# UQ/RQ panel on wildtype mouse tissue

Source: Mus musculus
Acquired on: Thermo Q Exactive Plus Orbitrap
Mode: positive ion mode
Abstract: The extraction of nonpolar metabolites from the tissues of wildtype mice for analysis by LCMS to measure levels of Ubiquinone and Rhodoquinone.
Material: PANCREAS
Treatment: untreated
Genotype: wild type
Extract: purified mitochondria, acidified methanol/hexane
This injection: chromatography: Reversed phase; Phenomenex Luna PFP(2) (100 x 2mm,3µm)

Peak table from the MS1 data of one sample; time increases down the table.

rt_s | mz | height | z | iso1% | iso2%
625 | 825.461 | 2.3e4 | - | - | -
625 | 650.521 | 3.0e4 | - | - | -
625 | 854.572 | 2.3e4 | - | - | -
625 | 913.458 | 2.3e4 | - | - | -
625 | 846.615 | 2.2e4 | - | - | -
625 | 886.546 | 7.2e4 | - | - | -
625 | 766.827 | 4.3e4 | - | - | -
625 | 907.509 | 3.6e4 | 1 | 60 | -
625 | 891.637 | 3.0e4 | - | - | -
625 | 821.439 | 2.3e4 | - | - | -
625 | 856.418 | 2.9e4 | - | - | -
625 | 880.595 | 3.6e4 | - | - | -
626 | 928.609 | 3.6e4 | - | - | -
626 | 832.258 | 2.7e4 | - | - | -
626 | 829.507 | 2.2e4 | - | - | -
626 | 821.459 | 2.2e4 | - | - | -
626 | 803.437 | 3.1e4 | - | - | -
626 | 772.597 | 3.0e4 | - | - | -
626 | 929.579 | 2.3e4 | - | - | -
626 | 912.570 | 2.5e4 | - | - | -
626 | 892.469 | 3.5e4 | - | - | -
626 | 864.593 | 2.3e4 | - | - | -
626 | 844.609 | 3.4e4 | - | - | -
626 | 754.574 | 3.3e4 | - | - | -
626 | 772.504 | 3.4e4 | - | - | -
627 | 823.452 | 3.8e4 | - | - | -
627 | 834.503 | 2.8e4 | - | - | -
627 | 856.440 | 2.6e4 | - | - | -
627 | 908.525 | 2.5e4 | - | - | -
627 | 875.487 | 3.7e4 | - | - | -
627 | 796.547 | 6.1e4 | 1 | 56 | -
627 | 880.595 | 3.9e4 | - | - | -
627 | 886.559 | 7.5e4 | - | - | -
627 | 796.568 | 6.1e4 | - | - | -
627 | 866.446 | 5.8e4 | - | - | -
628 | 833.253 | 2.5e4 | - | - | -
628 | 736.539 | 5.8e4 | - | - | -
628 | 772.594 | 2.8e4 | 1 | 57 | -
628 | 706.537 | 2.9e4 | - | - | -
628 | 851.493 | 2.6e4 | - | - | -
